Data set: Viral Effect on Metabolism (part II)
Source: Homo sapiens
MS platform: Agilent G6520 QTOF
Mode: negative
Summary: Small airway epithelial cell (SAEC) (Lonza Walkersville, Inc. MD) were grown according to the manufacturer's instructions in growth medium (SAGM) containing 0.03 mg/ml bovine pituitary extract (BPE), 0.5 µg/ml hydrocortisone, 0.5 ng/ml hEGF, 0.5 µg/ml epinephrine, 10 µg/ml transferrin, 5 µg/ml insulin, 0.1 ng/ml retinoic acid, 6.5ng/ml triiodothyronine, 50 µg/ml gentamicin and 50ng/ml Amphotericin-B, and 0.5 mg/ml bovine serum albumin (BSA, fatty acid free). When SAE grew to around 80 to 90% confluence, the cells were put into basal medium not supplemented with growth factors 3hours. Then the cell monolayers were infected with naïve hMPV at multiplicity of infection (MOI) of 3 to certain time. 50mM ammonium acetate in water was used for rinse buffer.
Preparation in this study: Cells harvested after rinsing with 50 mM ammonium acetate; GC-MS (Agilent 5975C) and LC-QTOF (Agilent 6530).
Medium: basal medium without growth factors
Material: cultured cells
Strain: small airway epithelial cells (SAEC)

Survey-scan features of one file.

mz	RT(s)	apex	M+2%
409.280	1235	1.3e3	-
583.338	1236	1.3e3	-
301.235	1236	1.1e3	-
609.356	1237	1.4e3	-
499.274	1237	1.2e3	-
116.999	1238	1.3e3	-
489.275	1239	1.5e3	-
419.275	1239	1.3e3	-
271.080	1240	1.2e3	-
263.037	1241	1.5e3	-
755.457	1241	1.1e3	-
325.020	1242	1.8e3	-
391.251	1242	1.4e3	-
448.269	1243	1.4e3	-
186.977	1244	2.5e3	-
489.281	1245	1.7e3	-
359.201	1245	1.4e3	-
198.955	1246	1.3e3	-
365.232	1248	1.5e3	-
249.024	1249	2.9e3	-
188.938	1249	1.3e3	-
375.179	1249	1.2e3	-
196.999	1250	1.7e3	-
475.298	1251	1.2e3	-
463.286	1252	1.6e3	-
195.034	1253	1.1e3	-
489.277	1254	1.6e3	-
419.272	1254	1.2e3	-
214.913	1255	1.2e3	-
232.178	1259	1.3e3	-
255.028	1259	1.2e3	-
255.024	1260	1.4e3	-
409.278	1260	1.2e3	-
271.081	1261	1.3e3	-
432.265	1265	1.6e3	-
423.275	1266	1.9e3	-
477.334	1269	1.1e3	-
365.227	1270	1.6e3	-
581.924	1271	2.4e3	-
565.942	1271	2.4e3	-
559.936	1272	3.2e3	-
463.991	1272	2.3e3	-
259.921	1277	1.2e3	-
463.293	1279	1.6e3	-
592.333	1279	1.1e3	-
477.329	1280	1.3e3	-
249.025	1281	2.7e3	-
227.200	1284	1.3e3	-
215.035	1284	1.3e3	-
339.029	1287	1.3e3	-
583.345	1289	1.2e3	-
209.071	1290	1.8e3	-
275.105	1290	1.3e3	-
625.395	1290	1.1e3	-
132.997	1291	1.6e3	-
365.238	1291	1.3e3	-
609.352	1292	1.8e3	-
365.232	1293	1.6e3	-
294.893	1293	1.4e3	-
448.270	1293	1.3e3	-
255.028	1293	1.2e3	-
241.218	1293	1.1e3	-
195.033	1294	1.2e3	-
196.994	1295	2.0e3	-
297.202	1295	1.4e3	-
259.921	1295	1.3e3	-
263.039	1296	1.5e3	-
214.914	1297	1.6e3	-
352.858	1298	1.2e3	-
459.311	1299	2.3e3	-
391.249	1299	1.5e3	-
339.031	1300	1.4e3	-
475.299	1300	1.2e3	-
375.178	1300	1.1e3	-
461.287	1303	1.8e3	-
195.034	1303	1.4e3	-
347.210	1303	1.3e3	-
176.980	1304	1.4e3	-
591.340	1304	1.4e3	-
608.382	1304	1.3e3	-
271.081	1305	1.3e3	-
352.855	1307	1.3e3	-
254.906	1308	1.4e3	-
463.293	1309	1.6e3	-
248.972	1309	1.5e3	-
583.340	1311	1.1e3	-
143.108	1311	1.1e3	-
259.923	1312	1.3e3	-
114.926	1314	1.6e3	-
255.027	1314	1.2e3	-
168.965	1314	1.2e3	-
275.105	1315	1.2e3	-
330.996	1318	1.4e3	-
232.178	1318	1.2e3	-
475.299	1319	1.2e3	-
191.020	1319	1.2e3	-
307.078	1319	1.1e3	-
489.275	1321	1.3e3	-
423.276	1322	1.5e3	-
463.286	1323	1.3e3	-
